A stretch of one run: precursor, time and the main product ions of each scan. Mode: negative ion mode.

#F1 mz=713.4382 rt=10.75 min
	713.4371, 1000
	681.4041, 92
	126.9042, 70
	649.3856, 70
	311.0683, 58
	711.4150, 52
	312.0780, 49
	363.1176, 47
	652.5849, 47
	299.0667, 46

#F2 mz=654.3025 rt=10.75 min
	162.9827, 1000
	118.9929, 580
	312.2921, 546
	239.0164, 65
	313.2939, 65
	534.3069, 50
	126.9042, 49
	112.9845, 47
	113.9886, 40

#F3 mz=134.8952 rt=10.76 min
	134.8948, 1000

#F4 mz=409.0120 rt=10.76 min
	390.2573, 1000
	389.2563, 727
	311.2974, 586

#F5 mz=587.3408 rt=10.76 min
	533.3530, 1000
	255.2293, 322
	112.9856, 291
	534.3533, 248
	221.0671, 187

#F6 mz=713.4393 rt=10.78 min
	713.4391, 1000
	353.0832, 86
	363.1200, 70
	417.1347, 51
	311.0705, 50
	651.3917, 48
	669.6046, 46
	586.1318, 44
	681.4163, 44
	679.4015, 40

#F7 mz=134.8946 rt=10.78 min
	134.8942, 1000
	100.9264, 109
	103.0203, 49

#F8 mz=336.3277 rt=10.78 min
	336.3279, 1000

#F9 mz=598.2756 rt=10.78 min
	533.3517, 1000
	534.3555, 305
	535.3446, 237
	116.9290, 162
	161.1009, 118

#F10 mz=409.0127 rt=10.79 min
	389.2509, 1000
	390.2566, 920
	220.8702, 373

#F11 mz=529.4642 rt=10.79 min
	529.4642, 1000
	527.4431, 153

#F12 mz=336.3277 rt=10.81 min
	336.3283, 1000

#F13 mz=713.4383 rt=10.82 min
	713.4391, 1000
	417.1255, 63
	363.1174, 56
	669.5994, 56
	282.2815, 52

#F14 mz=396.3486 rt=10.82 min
	336.3286, 1000

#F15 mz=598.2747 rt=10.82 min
	533.3521, 1000
	534.3536, 739
	535.3605, 144
	598.2716, 107
	532.3733, 89
	536.3621, 79

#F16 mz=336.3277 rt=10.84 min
	336.3277, 1000

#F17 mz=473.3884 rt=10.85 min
	473.3861, 1000
	219.0858, 109
	387.2758, 91
	134.9914, 70
	457.3601, 69
	436.2435, 44

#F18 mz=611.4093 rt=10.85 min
	533.3533, 1000
	534.3543, 431
	535.3597, 133
	593.3170, 130
	595.3119, 86
	531.3796, 81
	611.4099, 78
	435.3102, 58
	594.3218, 58
	113.0252, 55

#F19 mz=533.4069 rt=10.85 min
	473.3859, 1000
	474.3882, 397
	475.3875, 68
	387.2750, 32

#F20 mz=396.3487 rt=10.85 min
	336.3258, 1000

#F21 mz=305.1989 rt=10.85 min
	219.0872, 1000
	305.1998, 762
	289.1667, 613
	220.0873, 136
	173.1033, 105

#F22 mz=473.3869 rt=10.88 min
	473.3847, 1000
	457.3542, 125
	219.0893, 90
	387.2772, 66
	146.0599, 35

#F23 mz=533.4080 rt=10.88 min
	473.3853, 1000
	474.3887, 355
	475.3880, 91
	219.0858, 21

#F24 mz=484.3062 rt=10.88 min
	273.1987, 1000
	126.9048, 679

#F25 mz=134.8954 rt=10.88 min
	134.8949, 1000
	100.9257, 160
	120.9865, 54

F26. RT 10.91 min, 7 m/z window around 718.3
	312.2914, 1000
	313.2951, 186
	718.3145, 111
	423.0284, 51
	314.2974, 40
	719.3170, 36
	598.2759, 29
	578.2650, 24

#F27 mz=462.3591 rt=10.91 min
	462.3621, 1000
	166.0509, 981
	112.0416, 924
	184.0602, 544

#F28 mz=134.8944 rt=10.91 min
	134.8947, 1000

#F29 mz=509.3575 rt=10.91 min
	433.2630, 1000
	363.1873, 959
	434.2615, 408

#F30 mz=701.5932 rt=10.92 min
	641.5735, 1000
	642.5763, 532
	643.5775, 135

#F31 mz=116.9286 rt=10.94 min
	116.9288, 1000
	100.9262, 350

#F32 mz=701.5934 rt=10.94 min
	641.5732, 1000
	642.5760, 450
	643.5756, 141

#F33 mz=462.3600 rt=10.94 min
	462.3591, 1000
	184.0615, 835
	166.0521, 710
	112.0418, 472
	403.3052, 250
	212.0737, 233

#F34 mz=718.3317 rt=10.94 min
	312.2915, 1000
	313.2945, 198
	578.2690, 48
	314.2948, 20

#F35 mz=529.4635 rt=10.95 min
	529.4613, 1000

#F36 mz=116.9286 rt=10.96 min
	116.9288, 1000
	100.9259, 350

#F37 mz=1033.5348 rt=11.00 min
	116.9286, 1000
	117.9290, 109
	114.9336, 36

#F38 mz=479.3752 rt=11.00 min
	389.2576, 1000

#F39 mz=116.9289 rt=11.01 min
	116.9286, 1000
	100.9257, 427

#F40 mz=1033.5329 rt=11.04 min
	116.9284, 1000
	117.9286, 75
	114.9334, 55
	126.9040, 22

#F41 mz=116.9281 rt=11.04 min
	116.9285, 1000
	100.9257, 357
	104.9704, 8
	100.1291, 8

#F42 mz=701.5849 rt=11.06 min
	641.5732, 1000
	642.5761, 473
	643.5730, 104

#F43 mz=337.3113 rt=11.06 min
	337.3116, 1000
	336.3269, 237

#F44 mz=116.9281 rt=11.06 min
	116.9286, 1000
	100.9258, 448

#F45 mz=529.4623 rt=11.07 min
	529.4615, 1000
	311.2989, 56

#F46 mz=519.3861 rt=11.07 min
	473.3849, 1000
	474.3881, 394
	475.3893, 87
	219.0802, 46

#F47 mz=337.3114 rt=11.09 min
	337.3115, 1000
	336.3268, 82

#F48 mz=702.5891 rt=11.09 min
	641.5728, 1000
	642.5757, 556
	643.5770, 195
	644.5746, 32
	641.6108, 24

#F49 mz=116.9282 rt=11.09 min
	116.9285, 1000
	100.9258, 355
	109.7908, 11
	101.9337, 11

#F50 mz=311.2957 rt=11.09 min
	311.2957, 1000
	274.8806, 120

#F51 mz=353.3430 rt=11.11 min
	353.3436, 1000
	306.2040, 25

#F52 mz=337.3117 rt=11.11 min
	337.3121, 1000
	241.2165, 49

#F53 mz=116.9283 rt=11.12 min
	116.9285, 1000
	100.9262, 377
	109.0059, 8

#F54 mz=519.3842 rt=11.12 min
	473.3868, 1000
	474.3866, 374
	475.3806, 161

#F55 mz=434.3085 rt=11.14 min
	337.3138, 1000
	139.0179, 396

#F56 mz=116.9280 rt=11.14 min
	116.9286, 1000
	100.9262, 355

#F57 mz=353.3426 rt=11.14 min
	353.3438, 1000
	191.4702, 22

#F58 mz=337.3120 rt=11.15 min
	337.3112, 1000
	336.3274, 195

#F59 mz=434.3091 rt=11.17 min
	312.2947, 1000
	337.3120, 821
	339.3290, 702

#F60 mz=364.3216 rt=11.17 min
	305.1977, 1000
	364.3245, 343
	289.1706, 118
	219.0895, 92

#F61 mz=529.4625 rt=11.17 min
	529.4620, 1000
	311.2994, 20

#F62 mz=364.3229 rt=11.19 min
	305.1972, 1000
	306.1995, 420
	289.1687, 300
	364.3244, 290

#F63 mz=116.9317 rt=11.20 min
	116.9284, 1000
	100.9259, 411
	100.3743, 13

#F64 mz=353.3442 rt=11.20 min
	353.3441, 1000
	353.2030, 42
	353.2794, 37

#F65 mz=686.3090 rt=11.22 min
	641.5747, 1000
	642.5783, 197
	353.3410, 88
	134.8947, 37
	156.8305, 31
	642.4418, 28
	354.3434, 27

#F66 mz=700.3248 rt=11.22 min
	641.5739, 1000
	642.5765, 254
	312.2872, 30
	643.5761, 27

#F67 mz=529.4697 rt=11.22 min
	116.9283, 1000

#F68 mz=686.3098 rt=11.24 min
	641.5751, 1000
	642.5762, 254
	134.8945, 56
	312.2918, 48
	353.3420, 46
	516.3017, 38
	354.3442, 30
	534.2889, 30

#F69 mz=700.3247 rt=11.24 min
	641.5732, 1000
	642.5772, 250
	312.2917, 87

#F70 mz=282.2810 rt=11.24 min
	282.2782, 1000

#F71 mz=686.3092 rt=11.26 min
	641.5741, 1000
	642.5801, 226
	312.2914, 80
	641.5319, 42
	456.2735, 32

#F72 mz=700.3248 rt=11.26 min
	641.5740, 1000
	642.5768, 273
	312.2912, 85
	476.2782, 33
	456.2687, 21

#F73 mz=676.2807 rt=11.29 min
	531.3721, 1000

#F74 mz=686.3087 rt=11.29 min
	641.5731, 1000
	642.5748, 449
	312.2924, 200
	134.8944, 123
	116.9282, 64
	126.9062, 60
	641.6225, 56

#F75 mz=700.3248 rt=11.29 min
	641.5727, 1000
	642.5767, 322
	312.2914, 164
	476.2803, 41
	496.2785, 39
	313.2953, 25

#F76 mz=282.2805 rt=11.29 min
	281.2483, 1000

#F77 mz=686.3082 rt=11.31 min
	641.5726, 1000
	642.5744, 333
	312.2903, 134
	116.9281, 75
	496.2799, 59
	255.2327, 43
	643.5593, 43
	641.4976, 38
	329.2867, 36

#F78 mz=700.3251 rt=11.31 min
	641.5731, 1000
	642.5754, 244
	312.2913, 163
	476.2719, 34
	313.2912, 24

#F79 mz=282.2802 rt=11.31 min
	220.8763, 1000

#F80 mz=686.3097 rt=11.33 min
	641.5739, 1000
	642.5742, 402
	134.8943, 106
	312.2905, 68
	265.9895, 63
	641.5386, 61
	642.4579, 50

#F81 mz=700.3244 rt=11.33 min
	641.5743, 1000
	642.5751, 253
	312.2910, 155
	516.2861, 43
	313.2957, 37
	476.2721, 26
	496.2771, 21

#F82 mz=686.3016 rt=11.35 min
	641.5722, 1000
	642.5757, 281
	357.2823, 49
	312.2944, 43
	312.2910, 41
	643.5759, 41
	534.3297, 39

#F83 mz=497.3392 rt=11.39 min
	363.1801, 1000
	364.1862, 708
	433.2606, 623
	434.2665, 438

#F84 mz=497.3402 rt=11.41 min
	363.1848, 1000
	364.1851, 951
	433.2606, 573
	434.2605, 500
	365.1823, 342

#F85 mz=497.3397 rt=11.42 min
	363.1873, 1000
	364.1859, 734
	434.2662, 343
	363.2076, 219

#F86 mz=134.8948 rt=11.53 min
	134.8946, 1000
	116.9999, 92

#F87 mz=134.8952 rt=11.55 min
	134.8940, 1000
	100.9261, 75

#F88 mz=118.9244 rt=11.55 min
	100.9255, 1000
	118.9246, 459
	101.9234, 352

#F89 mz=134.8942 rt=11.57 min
	134.8951, 1000

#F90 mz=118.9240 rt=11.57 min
	118.9247, 1000
	100.9265, 533
	101.9231, 133
	102.9283, 105

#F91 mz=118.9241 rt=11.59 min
	118.9248, 1000
	100.9263, 360
	101.9245, 134
	102.9288, 79

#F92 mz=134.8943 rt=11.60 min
	134.8945, 1000
	100.9255, 62

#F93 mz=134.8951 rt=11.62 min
	134.8949, 1000

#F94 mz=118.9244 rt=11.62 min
	118.9245, 1000
	100.9261, 316
	101.9232, 112

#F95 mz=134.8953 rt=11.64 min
	134.8952, 1000

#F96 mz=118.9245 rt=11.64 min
	118.9246, 1000
	100.9258, 406
	101.9236, 107
	101.9300, 94

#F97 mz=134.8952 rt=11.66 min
	134.8941, 1000
	100.9246, 136
	118.9003, 69

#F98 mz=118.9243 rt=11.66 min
	118.9244, 1000
	100.9259, 364
	101.9242, 244

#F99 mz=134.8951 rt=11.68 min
	134.8947, 1000

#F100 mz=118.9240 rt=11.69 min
	118.9243, 1000
	100.9256, 338
	101.9252, 181

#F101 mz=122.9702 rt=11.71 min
	122.9675, 1000

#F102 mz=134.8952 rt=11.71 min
	134.8946, 1000
	100.9267, 81

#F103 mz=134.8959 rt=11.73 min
	134.8954, 1000
	100.9252, 189

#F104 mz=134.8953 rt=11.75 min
	134.8946, 1000
	100.9275, 85

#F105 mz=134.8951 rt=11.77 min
	134.8953, 1000
	100.9262, 85

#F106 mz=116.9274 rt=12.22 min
	116.9288, 1000
	100.9258, 470

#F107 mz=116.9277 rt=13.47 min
	116.9283, 1000
	100.9255, 299

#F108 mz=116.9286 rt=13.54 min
	100.9268, 1000
	116.9278, 755

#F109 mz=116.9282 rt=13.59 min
	116.9277, 1000
	100.9262, 325

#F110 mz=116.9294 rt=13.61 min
	116.9283, 1000
	100.9259, 552

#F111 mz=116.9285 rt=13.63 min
	116.9278, 1000
	100.9267, 642

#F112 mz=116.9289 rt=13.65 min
	116.9286, 1000
	100.9257, 405

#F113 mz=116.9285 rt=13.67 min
	116.9287, 1000
	100.9262, 277

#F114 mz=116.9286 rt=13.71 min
	116.9286, 1000
	100.9256, 223

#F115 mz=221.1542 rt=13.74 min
	205.1229, 1000

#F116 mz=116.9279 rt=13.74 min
	116.9281, 1000
	100.9266, 481

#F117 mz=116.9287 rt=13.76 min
	116.9282, 1000
	100.9255, 477

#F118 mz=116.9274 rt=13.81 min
	116.9288, 1000
	100.9254, 618

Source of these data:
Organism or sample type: Asparagopsis taxiformis
Instrument: Bruker timsTOF
Sampling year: 2022
Material: gametophyte thalli
Time: Summer
Sample: site: Shikmona
Data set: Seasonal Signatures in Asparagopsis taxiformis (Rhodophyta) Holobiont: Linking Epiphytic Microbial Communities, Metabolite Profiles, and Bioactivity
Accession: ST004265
